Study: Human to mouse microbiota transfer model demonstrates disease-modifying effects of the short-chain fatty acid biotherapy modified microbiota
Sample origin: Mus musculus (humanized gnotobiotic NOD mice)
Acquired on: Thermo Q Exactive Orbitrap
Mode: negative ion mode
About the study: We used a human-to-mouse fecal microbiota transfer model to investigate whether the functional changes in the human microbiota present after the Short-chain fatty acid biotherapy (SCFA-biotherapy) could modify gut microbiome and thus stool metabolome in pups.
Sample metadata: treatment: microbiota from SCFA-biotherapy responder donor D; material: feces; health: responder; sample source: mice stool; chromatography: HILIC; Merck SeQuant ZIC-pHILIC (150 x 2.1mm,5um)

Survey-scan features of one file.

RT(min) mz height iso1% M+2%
18.20 381.108 6.9e5 15 -
18.20 339.087 2.8e5 - -
18.21 263.913 6.4e5 - -
18.23 471.085 2.8e5 53 -
18.24 359.125 1.4e6 21 -
18.24 96.970 5.8e5 - -
18.29 665.214 7.6e5 28 -
18.35 168.981 7.0e5 - -
18.37 357.139 2.9e5 19 -
18.40 172.958 3.0e5 - -
18.46 297.065 2.9e5 - -
18.65 205.035 3.1e5 - -
18.67 281.031 8.1e5 12 -
18.67 188.056 2.7e5 - -
18.68 269.042 2.8e5 18 -
18.68 358.089 2.6e5 - -
18.70 279.018 1.1e6 11 -
18.70 182.997 9.6e5 5 5
18.70 301.023 8.2e5 11 6
18.70 173.009 3.7e5 - -
18.70 198.992 2.9e5 - -
18.73 222.992 4.8e5 - -
18.75 234.992 4.0e5 - -
18.75 390.115 2.6e5 - -
18.75 336.860 2.6e5 - -
18.76 216.909 1.4e6 - -
18.76 88.988 1.1e6 3 -
18.76 174.937 6.0e5 - -
18.76 285.028 4.1e5 - -
18.76 208.976 4.1e5 15 33
18.76 241.002 2.7e5 - -
18.76 252.915 2.6e5 - -
18.78 175.025 1.5e6 8 -
18.78 152.918 1.1e6 - -
18.78 196.923 8.4e5 - -
18.78 180.942 3.3e5 - -
18.78 136.940 3.2e5 18 17
18.79 549.296 5.5e5 - -
18.79 365.018 4.9e5 17 -
18.79 253.002 2.7e5 - -
18.81 238.891 2.6e5 - -
18.82 355.034 5.6e5 15 -
18.84 96.970 6.4e5 - -
18.84 158.934 5.3e5 - -
18.84 264.018 3.0e5 - -
18.84 192.910 2.9e5 - -
18.87 291.018 2.8e5 - -
18.93 88.988 3.7e5 - -
19.06 160.950 3.1e5 - -
19.10 349.162 6.9e5 18 4
19.10 317.051 3.5e5 - -
19.18 381.108 5.2e5 17 -
19.23 210.992 5.9e5 6 6
19.31 254.982 1.3e6 7 5
19.35 275.023 2.6e6 12 4
19.42 96.970 5.5e5 - -
19.45 254.013 7.4e5 14 4
19.45 740.494 3.9e5 - -
19.45 515.328 3.8e5 21 -
19.61 168.981 2.9e5 - -
19.69 302.052 6.0e5 13 -
19.76 96.970 5.3e5 - -
19.81 514.325 1.3e6 - -
19.84 298.024 2.6e5 10 -
20.16 451.022 3.9e5 15 11
20.29 96.970 5.3e5 - -
20.30 261.007 7.7e5 12 4
20.37 231.992 3.1e5 - -
20.41 489.303 4.0e5 - -
20.43 307.151 1.2e6 13 -
20.44 424.230 1.6e6 20 4
20.44 362.230 5.2e5 19 -
20.49 487.306 1.1e6 27 -
20.49 713.474 3.0e5 - -
20.54 397.103 2.8e5 - -
20.76 399.236 7.6e5 19 -
20.76 479.199 5.1e5 23 5
20.79 201.136 3.1e5 - -
20.82 245.012 1.0e6 11 4
20.84 355.210 6.4e5 19 -
20.89 96.970 5.1e5 - -
20.90 429.247 2.8e5 23 -
20.93 203.140 6.5e5 11 -
20.93 351.204 4.0e5 21 -
20.96 381.213 2.7e5 25 -
21.01 96.970 5.2e5 - -
21.04 445.241 2.7e6 22 -
21.04 249.146 4.5e5 12 10
21.06 427.231 3.1e5 - -
21.06 326.172 2.8e5 17 -
21.12 96.970 5.2e5 - -
21.23 96.970 5.0e5 - -
21.30 161.093 8.3e5 7 -
21.33 432.198 9.7e5 23 -
21.33 170.943 4.5e5 - -
21.36 342.167 6.0e5 19 -
21.39 237.124 3.1e5 14 -
21.42 244.167 2.7e5 - -
21.44 131.083 6.7e5 6 -
21.58 369.127 3.7e5 - -
